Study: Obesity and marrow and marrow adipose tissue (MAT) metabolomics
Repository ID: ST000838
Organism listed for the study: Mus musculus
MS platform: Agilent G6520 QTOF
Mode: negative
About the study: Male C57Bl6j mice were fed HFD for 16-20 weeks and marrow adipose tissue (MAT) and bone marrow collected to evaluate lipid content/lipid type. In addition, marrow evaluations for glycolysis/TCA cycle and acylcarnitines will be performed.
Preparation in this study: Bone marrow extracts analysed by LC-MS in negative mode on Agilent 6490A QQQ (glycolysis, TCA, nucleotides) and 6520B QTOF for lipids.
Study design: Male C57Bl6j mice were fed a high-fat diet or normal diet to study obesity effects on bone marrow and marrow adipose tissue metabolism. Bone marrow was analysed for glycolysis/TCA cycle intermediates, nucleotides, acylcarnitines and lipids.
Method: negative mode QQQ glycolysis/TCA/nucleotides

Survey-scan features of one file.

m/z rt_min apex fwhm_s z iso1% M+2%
401.159 2.25 1.9e3 8 - - -
561.247 2.25 1.8e3 11 - - -
647.280 2.25 1.8e3 7 - - -
619.277 2.25 1.8e3 14 - - -
477.208 2.25 1.7e3 5 - - -
457.185 2.25 1.6e3 8 - - -
705.319 2.25 1.5e3 4 - - -
605.262 2.25 1.5e3 6 - - -
389.148 2.25 1.5e3 7 - - -
653.292 2.25 1.5e3 6 - - -
723.322 2.25 1.4e3 5 - - -
707.320 2.25 1.4e3 5 - - -
327.119 2.25 1.3e3 9 - - -
765.341 2.25 1.3e3 6 - - -
685.315 2.25 1.2e3 6 - - -
679.311 2.25 1.2e3 7 - - -
481.232 2.25 1.1e3 7 - - -
613.291 2.25 1.1e3 9 - - -
661.303 2.25 9.2e2 13 - - -
709.325 2.25 9.1e2 5 - - -
725.328 2.25 8.9e2 5 - - -
667.303 2.26 1.7e3 6 - - -
521.237 2.26 1.6e3 11 - - -
635.288 2.26 1.6e3 10 - - -
637.293 2.26 1.5e3 8 - - -
611.282 2.26 1.4e3 4 - - -
551.240 2.26 1.3e3 5 - - -
509.253 2.26 8.9e2 13 - - -
128.035 2.28 2.4e3 98 - - -
253.218 2.31 9.1e2 29 - - -
284.269 2.33 2.0e3 11 - - -
421.228 2.43 1.9e4 7 1 21 8
281.250 2.50 3.1e3 21 - - -
279.234 2.50 1.7e3 20 - - -
339.201 2.54 1.8e3 12 1 33 -
265.149 2.59 1.2e3 13 - - -
283.069 2.61 2.0e3 7 - - -
325.185 2.63 6.7e3 7 1 22 10
311.170 2.68 7.1e3 8 1 22 -
311.297 2.73 1.4e3 11 - - -
297.154 2.74 2.2e3 10 - - -
233.925 2.76 1.4e3 74 - - -
322.168 2.78 1.8e3 9 - - -
209.068 2.78 9.3e2 15 - - -
261.057 2.79 9.4e2 23 - - -
249.975 2.81 1.9e3 22 - - -
283.265 2.84 8.0e4 10 1 20 3
281.250 2.88 1.1e4 11 1 22 -
269.249 2.93 3.8e3 11 1 20 -
168.990 2.93 1.4e3 15 - - -
209.071 2.93 1.3e3 15 - - -
251.096 2.94 4.1e3 10 - - -
255.234 2.99 4.6e4 11 1 19 2
272.885 2.99 9.0e2 54 - - -
253.218 3.01 2.1e3 15 1 18 -
336.901 3.01 9.1e2 31 - - -
247.042 3.03 5.7e3 183 - - -
297.246 3.04 1.1e3 14 - - -
241.218 3.08 2.1e3 15 - - -
134.047 3.08 1.0e3 14 - - -
325.019 3.08 9.9e2 31 - - -
119.035 3.14 1.2e3 45 - - -
245.044 3.17 5.3e3 43 - - -
227.202 3.17 5.2e3 13 1 21 -
261.059 3.21 1.0e3 32 - - -
292.892 3.24 1.0e3 35 - - -
269.243 3.31 8.8e2 21 - - -
477.236 3.34 1.5e3 28 - - -
209.067 3.34 1.4e3 31 - - -
403.197 3.37 2.2e3 17 1 19 -
269.248 3.39 9.4e2 34 - - -
153.023 3.42 1.1e3 13 - - -
347.136 3.42 1.1e3 12 - - -
287.911 3.42 9.1e2 21 - - -
199.171 3.46 5.6e3 14 1 14 -
310.903 3.49 1.0e3 47 - - -
419.195 3.52 1.4e3 25 - - -
293.176 3.62 2.1e3 14 1 19 -
345.155 3.62 1.1e3 22 - - -
195.811 3.64 9.3e2 65 - - -
310.905 3.66 8.9e2 10 - - -
279.234 3.67 1.0e3 82 - - -
210.932 3.79 2.2e3 161 - - -
171.139 3.84 1.3e3 14 - - -
330.923 3.84 9.2e2 13 - - -
272.885 3.85 1.0e3 36 - - -
249.975 3.89 1.7e3 29 - - -
157.122 3.92 1.2e3 12 - - -
261.058 3.92 9.1e2 90 - - -
289.131 3.94 1.9e3 28 - - -
233.927 3.94 1.0e3 17 - - -
195.811 3.94 9.1e2 8 - - -
248.046 3.99 9.1e2 7 - - -
256.239 4.00 1.5e3 11 - - -
157.124 4.09 1.5e3 21 - - -
249.113 4.15 1.1e3 10 - - -
273.132 4.15 9.4e2 17 - - -
197.808 4.22 1.3e3 102 - - -
207.070 4.30 2.6e3 146 - - -
143.108 4.30 1.4e3 18 - - -
